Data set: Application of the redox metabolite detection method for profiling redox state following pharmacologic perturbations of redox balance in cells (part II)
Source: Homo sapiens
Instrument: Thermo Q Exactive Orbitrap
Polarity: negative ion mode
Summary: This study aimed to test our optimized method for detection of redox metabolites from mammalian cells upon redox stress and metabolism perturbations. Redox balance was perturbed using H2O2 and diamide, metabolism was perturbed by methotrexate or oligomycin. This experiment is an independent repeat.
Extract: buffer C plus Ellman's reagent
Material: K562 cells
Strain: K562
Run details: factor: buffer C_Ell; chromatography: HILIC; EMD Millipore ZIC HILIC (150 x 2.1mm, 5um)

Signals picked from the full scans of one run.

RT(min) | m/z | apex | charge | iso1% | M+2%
7.85 | 217.030 | 1.6e5 | - | - | -
7.85 | 242.052 | 1.3e5 | - | - | -
7.85 | 253.093 | 1.3e5 | - | - | -
7.85 | 137.987 | 7.6e4 | - | - | -
7.88 | 175.025 | 7.7e5 | - | - | -
7.88 | 99.009 | 6.9e5 | - | - | -
7.88 | 161.046 | 4.5e5 | - | - | -
7.88 | 215.033 | 4.3e5 | - | - | -
7.88 | 143.035 | 3.7e5 | - | - | -
7.88 | 370.100 | 3.5e5 | 1 | 12 | -
7.88 | 382.064 | 3.2e5 | 1 | 16 | -
7.88 | 228.994 | 2.7e5 | - | - | -
7.88 | 131.035 | 2.3e5 | - | - | -
7.88 | 458.903 | 1.6e5 | - | - | -
7.88 | 95.014 | 1.5e5 | - | - | -
7.88 | 403.061 | 1.4e5 | - | - | -
7.88 | 125.024 | 1.3e5 | - | - | -
7.88 | 191.039 | 1.2e5 | - | - | -
7.88 | 72.993 | 1.0e5 | - | - | -
7.88 | 371.084 | 1.0e5 | - | - | -
7.88 | 303.036 | 9.7e4 | - | - | -
7.88 | 196.075 | 9.6e4 | - | - | -
7.88 | 263.041 | 8.0e4 | - | - | -
7.88 | 277.033 | 7.3e4 | - | - | -
7.88 | 168.050 | 6.7e4 | - | - | -
7.92 | 315.094 | 8.3e5 | 1 | 15 | -
7.92 | 153.017 | 3.8e5 | - | - | -
7.92 | 135.035 | 2.1e5 | - | - | -
7.92 | 122.033 | 1.9e5 | - | - | -
7.92 | 135.024 | 1.7e5 | - | - | -
7.92 | 151.997 | 1.6e5 | - | - | -
7.92 | 324.083 | 1.6e5 | - | - | -
7.92 | 200.068 | 1.4e5 | - | - | -
7.92 | 135.035 | 1.3e5 | - | - | -
7.92 | 344.102 | 1.2e5 | - | - | -
7.92 | 123.902 | 1.1e5 | - | - | -
7.92 | 284.039 | 1.1e5 | - | - | -
7.92 | 386.035 | 9.3e4 | - | - | -
7.92 | 324.058 | 9.1e4 | - | - | -
7.92 | 207.034 | 8.3e4 | - | - | -
7.92 | 378.073 | 7.9e4 | - | - | -
7.92 | 145.051 | 7.8e4 | - | - | -
7.92 | 394.081 | 7.7e4 | - | - | -
7.92 | 246.000 | 6.8e4 | - | - | -
7.92 | 404.045 | 6.7e4 | - | - | -
7.92 | 395.995 | 5.9e4 | - | - | -
7.92 | 212.018 | 5.9e4 | - | - | -
7.94 | 290.088 | 5.5e5 | 1 | 12 | -
7.94 | 460.901 | 7.2e4 | 1 | 40 | -
7.96 | 112.988 | 4.4e5 | - | - | -
7.96 | 102.056 | 3.5e5 | - | - | -
7.96 | 374.013 | 2.8e5 | - | - | -
7.96 | 293.050 | 1.3e5 | - | - | -
7.96 | 243.062 | 1.2e5 | - | - | -
7.96 | 84.009 | 1.0e5 | - | - | -
7.96 | 326.073 | 6.5e4 | - | - | -
7.98 | 345.068 | 3.5e5 | - | - | -
7.99 | 111.020 | 9.3e5 | - | - | -
7.99 | 164.039 | 4.8e5 | - | - | -
7.99 | 322.083 | 3.9e5 | - | - | -
7.99 | 309.047 | 3.3e5 | - | - | -
7.99 | 135.025 | 2.3e5 | - | - | -
7.99 | 357.048 | 1.0e5 | - | - | -
7.99 | 349.014 | 6.9e4 | - | - | -
7.99 | 369.008 | 5.9e4 | - | - | -
8.03 | 365.993 | 6.5e5 | 1 | 15 | 6
8.03 | 173.082 | 3.1e5 | - | - | -
8.03 | 135.971 | 2.5e5 | - | - | -
8.03 | 245.114 | 1.5e5 | - | - | -
8.05 | 303.059 | 1.7e5 | 1 | 17 | -
8.05 | 343.089 | 9.3e4 | - | - | -
8.07 | 133.014 | 1.3e5 | - | - | -
8.07 | 341.038 | 9.9e4 | - | - | -
8.07 | 376.051 | 8.0e4 | - | - | -
8.07 | 380.047 | 7.6e4 | - | - | -
8.07 | 623.727 | 6.1e4 | - | - | -
8.07 | 319.030 | 5.9e4 | - | - | -
8.10 | 90.971 | 2.2e5 | - | - | -
8.10 | 455.081 | 1.5e5 | 1 | 24 | -
8.10 | 377.035 | 1.1e5 | - | - | -
8.10 | 325.041 | 9.3e4 | - | - | -
8.10 | 168.019 | 9.2e4 | - | - | -
8.10 | 201.052 | 9.2e4 | - | - | -
8.10 | 528.983 | 8.3e4 | - | - | -
8.12 | 359.049 | 1.0e6 | 1 | 10 | -
8.12 | 315.034 | 8.7e4 | - | - | -
8.14 | 373.063 | 4.3e5 | - | - | -
8.14 | 351.075 | 3.1e5 | 1 | 11 | -
8.14 | 349.040 | 3.0e5 | - | - | -
8.14 | 353.036 | 2.8e5 | 1 | 13 | -
8.14 | 357.033 | 2.7e5 | - | - | -
8.14 | 104.007 | 2.3e5 | - | - | -
8.14 | 377.060 | 2.1e5 | 1 | 22 | -
8.14 | 524.988 | 1.5e5 | 1 | 16 | -
8.14 | 339.058 | 1.0e5 | - | - | -
8.14 | 333.069 | 1.0e5 | - | - | -
8.14 | 374.058 | 9.6e4 | - | - | -
8.14 | 195.051 | 8.5e4 | - | - | -
8.14 | 350.078 | 7.9e4 | - | - | -
8.14 | 367.087 | 6.6e4 | - | - | -
8.16 | 357.068 | 8.9e4 | - | - | -
8.16 | 413.072 | 8.1e4 | - | - | -
8.17 | 211.001 | 3.7e5 | - | - | -
8.17 | 503.006 | 3.4e5 | 1 | 21 | 10
8.17 | 405.008 | 1.1e5 | 1 | 9 | -
8.17 | 295.886 | 1.0e5 | - | - | -
8.17 | 435.056 | 8.7e4 | - | - | -
8.17 | 297.883 | 8.7e4 | - | - | -
8.17 | 154.015 | 8.2e4 | - | - | -
8.17 | 244.999 | 7.4e4 | - | - | -
8.17 | 329.062 | 7.3e4 | - | - | -
8.19 | 352.094 | 3.1e5 | - | - | -
8.19 | 363.038 | 1.3e5 | - | - | -
8.21 | 353.090 | 1.1e6 | 1 | 12 | 4
8.21 | 335.043 | 6.2e5 | 1 | 14 | -
8.21 | 306.052 | 4.8e5 | - | - | -
8.21 | 341.019 | 4.5e5 | 1 | 14 | -
8.21 | 313.024 | 4.2e5 | 1 | 11 | -
8.21 | 481.023 | 2.8e5 | 1 | 19 | -
8.21 | 203.054 | 2.8e5 | - | - | -
8.21 | 309.064 | 2.4e5 | - | - | -
8.21 | 529.001 | 2.0e5 | - | - | -
8.21 | 334.047 | 1.8e5 | - | - | -
8.21 | 157.012 | 1.5e5 | - | - | -
8.21 | 355.106 | 1.4e5 | - | - | -
8.21 | 168.082 | 1.3e5 | - | - | -
8.21 | 337.059 | 1.1e5 | - | - | -
8.21 | 396.096 | 8.4e4 | - | - | -
8.21 | 308.068 | 8.2e4 | - | - | -
8.21 | 518.970 | 7.6e4 | - | - | -
8.21 | 585.025 | 6.8e4 | 1 | 53 | -
8.21 | 167.045 | 6.5e4 | - | - | -
8.21 | 378.966 | 6.3e4 | - | - | -
8.23 | 278.057 | 7.3e5 | - | - | -
8.23 | 563.043 | 4.3e5 | - | - | -
8.23 | 299.062 | 9.7e4 | - | - | -
8.25 | 678.958 | 8.6e5 | 1 | 30 | -
8.25 | 75.009 | 5.7e5 | - | - | -
8.25 | 324.099 | 5.5e5 | - | - | -
8.25 | 197.977 | 3.6e5 | - | - | -
8.25 | 115.076 | 3.5e5 | - | - | -
8.25 | 80.917 | 3.0e5 | - | - | -
8.25 | 316.976 | 2.9e5 | - | - | -
8.25 | 369.014 | 2.4e5 | - | - | -
8.25 | 163.062 | 1.8e5 | - | - | -
8.25 | 186.957 | 1.5e5 | - | - | -
8.25 | 475.011 | 1.5e5 | - | - | -
8.25 | 323.008 | 1.3e5 | - | - | -
8.25 | 531.000 | 1.1e5 | - | - | -
8.25 | 151.040 | 1.1e5 | - | - | -
8.25 | 391.001 | 9.8e4 | - | - | -
8.25 | 496.992 | 9.7e4 | - | - | -
8.25 | 508.999 | 9.0e4 | - | - | -
8.25 | 341.055 | 8.8e4 | - | - | -
8.25 | 351.003 | 8.4e4 | - | - | -
8.25 | 359.066 | 8.3e4 | - | - | -
8.25 | 387.061 | 8.1e4 | - | - | -
8.25 | 372.949 | 8.1e4 | - | - | -
8.25 | 446.991 | 7.2e4 | - | - | -
8.25 | 371.137 | 7.0e4 | - | - | -
8.25 | 492.873 | 6.4e4 | - | - | -
8.27 | 657.977 | 6.7e5 | - | - | -
8.27 | 463.013 | 1.7e5 | - | - | -
8.27 | 640.996 | 6.7e4 | - | - | -
8.28 | 123.999 | 7.3e5 | - | - | -
8.28 | 142.998 | 7.0e5 | - | - | -
8.28 | 138.968 | 6.7e5 | - | - | -
8.28 | 154.963 | 5.6e5 | - | - | -
8.28 | 74.007 | 5.4e5 | - | - | -
8.28 | 78.919 | 3.2e5 | - | - | -
8.28 | 70.557 | 2.4e5 | - | - | -
8.28 | 151.994 | 2.3e5 | - | - | -
8.28 | 135.036 | 2.2e5 | - | - | -
8.28 | 326.099 | 2.1e5 | - | - | -
8.28 | 226.001 | 1.8e5 | - | - | -
8.28 | 70.556 | 1.6e5 | - | - | -
8.28 | 117.997 | 1.5e5 | - | - | -
8.28 | 110.991 | 1.5e5 | - | - | -
8.28 | 418.996 | 1.2e5 | - | - | -
8.28 | 140.984 | 1.2e5 | - | - | -
8.28 | 222.765 | 1.1e5 | - | - | -
8.28 | 271.067 | 1.0e5 | - | - | -
8.28 | 345.105 | 1.0e5 | - | - | -
8.28 | 228.951 | 9.8e4 | - | - | -
8.28 | 333.019 | 9.8e4 | - | - | -
8.28 | 564.046 | 9.0e4 | - | - | -
8.28 | 294.983 | 9.0e4 | - | - | -
8.28 | 397.009 | 8.5e4 | - | - | -
8.28 | 694.926 | 8.1e4 | - | - | -
8.28 | 368.056 | 7.9e4 | - | - | -
8.28 | 330.040 | 7.6e4 | - | - | -
8.28 | 295.013 | 6.8e4 | - | - | -
8.28 | 511.013 | 5.9e4 | - | - | -
8.30 | 416.917 | 7.2e4 | - | - | -
8.30 | 369.050 | 6.6e4 | - | - | -
8.32 | 108.004 | 4.6e5 | - | - | -
8.32 | 658.970 | 4.2e5 | 1 | 45 | -
8.32 | 126.968 | 2.5e5 | - | - | -
8.32 | 547.976 | 2.5e5 | 1 | 27 | -
8.32 | 672.941 | 2.0e5 | 1 | 29 | -
8.32 | 260.998 | 1.7e5 | - | - | -
8.32 | 680.954 | 1.6e5 | - | - | -
8.32 | 528.079 | 1.6e5 | 1 | 16 | -
8.32 | 125.007 | 1.5e5 | - | - | -
8.32 | 79.249 | 1.4e5 | - | - | -
8.32 | 414.969 | 1.3e5 | - | - | -
8.32 | 465.028 | 1.1e5 | - | - | -
8.32 | 72.999 | 8.6e4 | - | - | -
8.32 | 527.029 | 7.7e4 | - | - | -
8.32 | 356.972 | 6.9e4 | - | - | -
8.32 | 326.189 | 6.3e4 | - | - | -
8.32 | 249.150 | 6.1e4 | - | - | -
8.34 | 317.007 | 5.1e5 | - | - | -
8.35 | 319.990 | 7.9e5 | - | - | -
8.35 | 509.018 | 5.6e5 | 1 | 25 | -
8.35 | 80.917 | 4.8e5 | - | - | -
8.35 | 381.085 | 3.4e5 | 1 | 18 | -
8.35 | 198.986 | 2.9e5 | - | - | -
8.35 | 396.918 | 2.7e5 | - | - | -
8.35 | 398.916 | 2.5e5 | - | - | -
8.35 | 340.969 | 1.9e5 | - | - | -
8.35 | 491.008 | 1.7e5 | 1 | 34 | -
8.35 | 399.096 | 1.4e5 | - | - | -
8.35 | 136.892 | 1.2e5 | - | - | -
8.35 | 245.126 | 1.2e5 | - | - | -
8.35 | 447.018 | 1.1e5 | - | - | -
8.35 | 426.938 | 9.3e4 | - | - | -
8.35 | 263.041 | 9.1e4 | - | - | -
8.35 | 114.031 | 8.9e4 | - | - | -
8.35 | 419.988 | 8.8e4 | - | - | -
8.35 | 316.840 | 8.4e4 | - | - | -
8.35 | 640.001 | 8.4e4 | - | - | -
8.35 | 254.933 | 7.8e4 | - | - | -
8.35 | 380.987 | 6.1e4 | - | - | -
8.39 | 219.046 | 1.0e6 | 1 | 5 | -
8.39 | 381.032 | 3.9e5 | 1 | 13 | -
8.39 | 396.932 | 3.1e5 | - | - | -
8.39 | 226.939 | 2.1e5 | - | - | -
8.39 | 379.016 | 1.7e5 | - | - | -
8.39 | 262.996 | 1.7e5 | - | - | -
8.39 | 271.023 | 1.6e5 | - | - | -
8.39 | 550.060 | 1.1e5 | - | - | -
8.39 | 380.089 | 9.2e4 | - | - | -
8.39 | 271.960 | 9.2e4 | - | - | -
8.39 | 374.937 | 8.3e4 | - | - | -
8.39 | 269.962 | 6.8e4 | - | - | -
8.39 | 524.029 | 6.7e4 | - | - | -
8.39 | 317.032 | 6.1e4 | - | - | -
8.41 | 462.006 | 1.3e5 | - | - | -
8.42 | 134.895 | 5.0e5 | - | - | -
8.42 | 337.042 | 3.5e5 | - | - | -
8.42 | 339.977 | 2.2e5 | 1 | 24 | -
8.42 | 401.058 | 2.2e5 | - | - | -
8.42 | 281.052 | 2.1e5 | - | - | -
8.42 | 357.068 | 1.7e5 | - | - | -
8.42 | 351.075 | 1.6e5 | - | - | -
8.42 | 320.092 | 1.6e5 | - | - | -
8.42 | 222.992 | 1.5e5 | - | - | -
8.42 | 288.957 | 1.4e5 | - | - | -
8.42 | 391.033 | 1.3e5 | - | - | -
8.42 | 290.955 | 1.3e5 | - | - | -
8.42 | 398.929 | 1.2e5 | - | - | -
8.42 | 347.027 | 1.1e5 | - | - | -
8.42 | 390.915 | 1.1e5 | - | - | -
8.42 | 311.063 | 9.8e4 | - | - | -
8.42 | 422.004 | 9.8e4 | - | - | -
8.42 | 403.094 | 9.3e4 | - | - | -
8.42 | 593.943 | 8.4e4 | - | - | -
8.42 | 230.003 | 7.6e4 | - | - | -
8.42 | 365.054 | 7.1e4 | - | - | -
8.42 | 290.991 | 7.0e4 | - | - | -
8.42 | 483.987 | 6.9e4 | - | - | -
8.42 | 359.050 | 6.7e4 | - | - | -
8.42 | 681.955 | 6.1e4 | - | - | -
8.42 | 365.037 | 6.0e4 | - | - | -
8.44 | 291.036 | 1.3e5 | - | - | -
8.44 | 319.031 | 1.3e5 | - | - | -
8.46 | 157.037 | 8.9e5 | - | - | -
8.46 | 182.988 | 6.2e5 | - | - | -
8.46 | 162.839 | 5.0e5 | - | - | -
8.46 | 246.057 | 4.8e5 | - | - | -
8.46 | 226.987 | 4.7e5 | - | - | -
8.46 | 145.022 | 4.4e5 | - | - | -
8.46 | 166.044 | 4.0e5 | - | - | -
8.46 | 124.988 | 3.6e5 | - | - | -
8.46 | 546.959 | 3.4e5 | - | - | -
8.46 | 132.868 | 2.9e5 | - | - | -
8.46 | 227.015 | 2.8e5 | - | - | -
8.46 | 247.040 | 1.7e5 | - | - | -
8.46 | 382.063 | 1.4e5 | - | - | -
8.46 | 561.098 | 1.2e5 | - | - | -
8.46 | 277.944 | 1.1e5 | - | - | -
8.46 | 227.035 | 9.2e4 | - | - | -
8.46 | 454.891 | 8.5e4 | - | - | -
8.46 | 280.104 | 7.9e4 | - | - | -
8.46 | 548.954 | 7.7e4 | - | - | -
8.46 | 322.083 | 7.2e4 | - | - | -
8.46 | 288.993 | 6.3e4 | - | - | -
8.46 | 412.905 | 6.2e4 | - | - | -
8.50 | 214.997 | 9.7e5 | - | - | -
8.50 | 144.007 | 9.6e5 | - | - | -
8.50 | 258.982 | 5.5e5 | - | - | -
8.50 | 146.867 | 5.1e5 | - | - | -
8.50 | 260.981 | 5.0e5 | - | - | -
8.50 | 213.982 | 4.0e5 | - | - | -
8.50 | 160.025 | 3.9e5 | - | - | -
8.50 | 247.004 | 3.5e5 | - | - | -
8.50 | 127.004 | 3.1e5 | - | - | -
8.50 | 72.943 | 2.6e5 | - | - | -
8.50 | 228.982 | 2.6e5 | - | - | -
8.50 | 207.034 | 2.6e5 | - | - | -
8.50 | 134.865 | 2.0e5 | - | - | -
8.50 | 248.054 | 1.9e5 | - | - | -
8.50 | 103.999 | 1.7e5 | - | - | -
8.50 | 229.083 | 1.2e5 | - | - | -
8.50 | 164.836 | 1.1e5 | - | - | -
8.50 | 247.047 | 1.1e5 | - | - | -
8.50 | 268.801 | 1.0e5 | - | - | -
8.50 | 422.231 | 9.4e4 | - | - | -
8.50 | 561.970 | 8.2e4 | - | - | -
8.50 | 390.050 | 7.9e4 | - | - | -
8.50 | 316.068 | 7.9e4 | - | - | -
8.50 | 410.041 | 7.8e4 | - | - | -
8.50 | 326.188 | 7.5e4 | - | - | -
8.52 | 244.023 | 9.1e5 | 1 | 1 | 35
8.52 | 319.007 | 1.0e5 | - | - | -
8.53 | 326.065 | 9.2e5 | 1 | 10 | 30
8.53 | 227.008 | 6.7e5 | - | - | -
8.53 | 182.010 | 5.9e5 | - | - | -
8.53 | 229.977 | 5.2e5 | 1 | 16 | -
8.53 | 160.842 | 5.0e5 | - | - | -
8.53 | 130.889 | 4.5e5 | - | - | -
8.53 | 215.024 | 4.4e5 | - | - | -
8.53 | 321.049 | 3.2e5 | - | - | -
8.53 | 226.982 | 2.4e5 | - | - | -
8.53 | 70.946 | 2.1e5 | - | - | -
8.53 | 152.884 | 1.9e5 | - | - | -
8.53 | 239.077 | 1.6e5 | - | - | -
8.53 | 150.887 | 1.5e5 | - | - | -
8.53 | 84.009 | 1.5e5 | - | - | -
8.53 | 283.959 | 1.2e5 | - | - | -
8.53 | 358.126 | 1.2e5 | - | - | -
8.53 | 227.104 | 1.2e5 | - | - | -
8.53 | 547.088 | 1.1e5 | - | - | -
8.53 | 227.087 | 9.2e4 | - | - | -
8.53 | 297.153 | 9.0e4 | - | - | -
8.53 | 319.080 | 8.6e4 | - | - | -
8.53 | 256.050 | 7.8e4 | - | - | -
8.53 | 283.987 | 7.5e4 | - | - | -
8.53 | 547.960 | 7.1e4 | - | - | -
8.53 | 245.114 | 6.8e4 | - | - | -
8.55 | 293.011 | 8.3e4 | - | - | -
8.57 | 228.009 | 1.0e6 | 1 | 9 | 8
8.57 | 245.007 | 1.0e6 | - | - | -
8.57 | 174.041 | 6.6e5 | - | - | -
8.57 | 227.006 | 6.3e5 | - | - | -
8.57 | 105.019 | 5.1e5 | - | - | -
8.57 | 170.833 | 4.0e5 | - | - | -
8.57 | 229.002 | 3.8e5 | 1 | 23 | -
8.57 | 328.169 | 1.7e5 | - | - | -
8.57 | 242.007 | 1.5e5 | - | - | -
8.57 | 233.044 | 1.4e5 | - | - | -
8.57 | 223.997 | 9.9e4 | - | - | -
8.57 | 226.907 | 9.2e4 | - | - | -
8.57 | 222.992 | 8.8e4 | - | - | -
8.57 | 371.067 | 8.7e4 | - | - | -
8.57 | 223.028 | 8.0e4 | - | - | -
8.57 | 339.977 | 7.8e4 | - | - | -
8.57 | 230.067 | 7.2e4 | - | - | -
8.57 | 300.039 | 7.0e4 | - | - | -
8.59 | 286.003 | 1.8e5 | - | - | -
8.60 | 152.989 | 1.8e5 | - | - | -
8.60 | 277.033 | 1.2e5 | - | - | -
8.60 | 323.063 | 1.2e5 | - | - | -
8.60 | 567.001 | 1.0e5 | - | - | -
8.60 | 226.905 | 9.9e4 | - | - | -
8.60 | 347.076 | 9.8e4 | - | - | -
8.60 | 247.994 | 9.2e4 | - | - | -
8.60 | 277.944 | 8.9e4 | - | - | -
8.60 | 427.127 | 8.9e4 | - | - | -
8.60 | 227.091 | 8.9e4 | - | - | -
8.60 | 227.035 | 7.6e4 | - | - | -
8.60 | 559.134 | 7.5e4 | - | - | -
8.60 | 245.078 | 6.9e4 | - | - | -
8.60 | 364.053 | 6.5e4 | - | - | -
8.64 | 366.110 | 7.5e5 | - | - | -
8.64 | 197.808 | 7.3e5 | - | - | -
8.64 | 195.811 | 6.3e5 | - | - | -
8.64 | 355.052 | 4.2e5 | 1 | 12 | -
8.64 | 199.805 | 3.5e5 | - | - | -
8.64 | 327.058 | 1.6e5 | - | - | -
8.64 | 547.169 | 1.4e5 | - | - | -
8.64 | 226.982 | 1.2e5 | - | - | -
8.64 | 335.017 | 1.2e5 | - | - | -
8.64 | 369.122 | 1.2e5 | - | - | -
8.64 | 131.024 | 1.0e5 | - | - | -
8.64 | 261.062 | 9.9e4 | - | - | -
8.64 | 74.991 | 9.6e4 | - | - | -
8.64 | 319.031 | 7.8e4 | - | - | -
8.64 | 265.148 | 7.1e4 | - | - | -
